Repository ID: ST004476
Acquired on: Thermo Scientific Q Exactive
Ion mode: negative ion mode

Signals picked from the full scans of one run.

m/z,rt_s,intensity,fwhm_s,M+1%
108.902,202,1.6e5,52,-
160.842,202,8.7e5,1,-
195.976,206,1.0e6,6,-
125.946,206,1.6e5,6,-
303.979,206,1.6e5,6,-
193.979,207,7.7e5,6,-
144.970,207,3.1e5,6,-
462.989,207,2.0e5,5,-
248.979,207,2.0e5,6,-
301.982,207,1.9e5,6,-
123.949,207,1.7e5,6,-
117.983,207,1.6e5,16,-
460.992,207,1.5e5,6,-
140.976,207,9.4e5,6,-
142.973,207,9.1e5,6,-
250.976,207,1.3e5,5,-
197.973,207,4.7e5,6,-
464.986,207,1.6e5,6,-
246.982,207,1.2e5,6,-
119.980,208,1.3e5,10,-
146.028,209,1.3e5,6,-
132.900,210,1.8e5,16,-
87.045,211,8.7e5,105,-
130.957,211,4.7e5,72,-
330.919,211,3.4e5,15,26
128.999,211,1.3e5,49,-
135.895,211,4.0e5,15,-
276.978,211,2.0e5,13,-
137.892,211,1.4e5,14,-
208.934,212,4.5e5,8,-
175.001,212,1.4e5,47,-
210.931,213,1.6e5,8,-
142.917,213,3.4e5,11,-
74.962,213,1.3e5,10,-
152.884,213,1.3e5,15,-
136.877,214,2.6e5,12,-
150.887,214,1.4e5,14,-
140.919,214,3.2e5,11,-
312.908,214,1.5e5,11,25
95.980,214,1.6e5,12,-
179.038,215,5.8e5,23,-
119.947,215,1.5e5,13,-
122.025,215,1.2e5,8,-
138.875,216,2.7e5,13,-
91.030,216,1.3e5,23,-
155.108,217,1.9e5,14,-
250.001,218,2.1e5,11,-
82.030,218,1.3e5,58,-
119.976,219,3.6e5,22,-
264.008,219,1.5e5,18,-
153.982,220,1.5e5,17,-
117.019,220,8.1e5,18,6
135.971,220,6.9e5,23,-
122.976,220,1.4e5,18,-
161.009,220,6.5e5,14,6
158.126,221,2.1e5,11,-
208.986,221,1.8e5,22,-
157.997,221,1.2e5,2,-
159.030,221,2.2e5,17,-
224.981,221,2.1e5,14,-
166.015,222,1.4e5,37,-
295.609,222,4.9e5,19,31
186.103,222,1.3e5,38,-
81.046,223,3.0e5,37,-
130.066,223,2.7e5,31,-
284.267,223,1.4e5,32,-
141.021,224,1.3e5,100,-
116.929,224,3.6e5,37,-
105.046,224,3.1e5,42,-
91.030,224,1.7e5,19,-
179.035,224,3.2e5,17,-
283.264,225,6.5e5,36,-
288.619,225,1.2e5,17,-
83.025,225,7.2e5,34,-
192.049,226,2.5e5,10,12
163.076,226,1.4e5,11,-
145.077,227,1.7e5,36,-
175.124,227,1.6e5,33,-
145.049,227,1.5e5,26,-
116.004,227,1.3e5,27,-
202.091,227,9.6e5,9,11
333.091,227,5.8e5,10,18
510.253,227,1.2e5,9,33
192.082,227,1.2e5,21,-
369.068,227,1.7e5,10,20
192.078,227,1.5e5,35,-
185.075,227,1.2e5,14,-
486.124,228,2.0e5,7,23
162.112,228,1.2e5,35,-
172.040,229,1.2e5,16,-
218.082,229,1.2e5,24,-
149.061,229,1.8e5,10,-
135.045,230,7.7e5,30,10
158.126,230,1.3e5,3,-
80.965,230,1.3e5,97,-
223.997,230,1.5e5,17,-
381.192,230,1.4e5,8,23
555.273,231,5.2e5,10,32
422.162,231,3.0e5,9,25
498.289,231,2.9e5,11,-
115.007,232,1.7e5,87,-
496.274,233,1.3e5,13,-
349.086,233,1.5e5,10,-
507.272,235,2.2e5,8,34
129.092,235,7.8e5,11,8
177.040,237,2.4e5,18,-
148.040,237,7.3e5,22,8
241.073,239,9.9e5,7,14
265.075,240,7.6e5,12,9
267.090,240,3.3e5,13,-
513.271,241,3.6e5,7,-
461.990,241,1.2e5,7,-
467.156,241,1.2e5,11,-
144.970,241,6.4e5,11,-
246.982,241,3.2e5,8,-
330.481,241,2.8e5,9,-
89.970,242,6.8e5,9,-
464.986,242,4.0e5,8,-
460.992,242,3.8e5,7,-
125.946,242,3.6e5,10,-
123.949,242,3.5e5,10,-
329.483,242,3.5e5,7,-
328.484,242,3.4e5,6,-
250.976,242,3.3e5,8,-
108.920,242,2.2e5,8,-
331.480,242,2.0e5,6,-
327.486,242,1.8e5,6,-
463.987,242,1.4e5,5,-
353.987,242,1.3e5,4,-
301.982,242,5.8e5,7,-
462.989,242,5.4e5,8,-
248.979,242,5.2e5,9,-
303.980,242,4.8e5,7,-
354.986,242,3.5e5,5,-
356.983,242,3.5e5,7,-
355.984,242,2.6e5,6,-
199.970,242,2.4e5,11,-
409.986,242,2.2e5,5,39
106.923,242,2.2e5,8,-
515.992,242,2.1e5,5,25
305.977,242,2.1e5,5,-
407.989,242,1.7e5,6,-
358.980,242,1.5e5,7,-
357.981,242,1.4e5,7,-
489.490,242,1.3e5,4,-
87.973,242,9.1e5,9,-
299.985,242,2.8e5,7,-
466.983,242,1.6e5,10,-
357.155,243,2.5e5,6,-
800.133,243,1.3e5,2,52
450.229,244,5.6e5,5,25
426.185,244,9.7e5,5,26
71.013,244,9.4e5,5,-
405.913,244,3.5e5,4,-
192.066,244,3.4e5,9,-
505.621,244,1.5e5,9,-
977.274,244,3.5e5,10,-
147.066,244,2.8e5,9,-
172.040,244,1.3e5,6,-
297.134,245,2.7e5,6,-
683.706,245,1.5e5,8,-
121.031,245,1.4e5,55,-
853.322,245,1.3e5,7,-
333.111,245,7.8e5,5,14
728.195,245,2.1e5,8,69
154.994,245,1.3e5,8,-
190.970,245,1.3e5,5,-
96.960,245,1.2e5,39,-
813.341,246,4.3e5,7,54
923.269,246,1.7e5,8,62
699.696,246,1.3e5,4,82
406.430,246,9.2e5,7,30
885.294,246,8.5e5,7,69
974.274,246,3.8e5,15,-
241.030,246,2.7e5,11,-
886.794,246,1.9e5,7,63
700.696,246,1.9e5,8,-
727.698,246,1.8e5,7,-
215.015,246,1.8e5,24,-
683.208,246,1.6e5,7,48
251.037,246,1.4e5,4,-
152.996,246,1.3e5,6,-
243.046,246,1.3e5,6,-
198.954,246,1.3e5,5,-
405.902,246,1.0e6,8,28
126.905,246,4.3e5,1,-
75.008,246,3.6e5,2,-
888.295,246,3.4e5,7,46
147.032,246,2.7e5,5,-
313.099,246,2.5e5,5,-
904.281,246,2.4e5,6,78
157.017,246,1.5e5,6,-
482.112,246,1.4e5,12,-
303.012,247,1.5e5,4,-
99.009,247,1.5e5,5,-
406.437,247,6.8e5,5,-
976.271,247,5.6e5,14,-
119.017,247,4.4e5,3,-
118.030,247,2.2e5,26,-
701.195,247,1.8e5,8,97
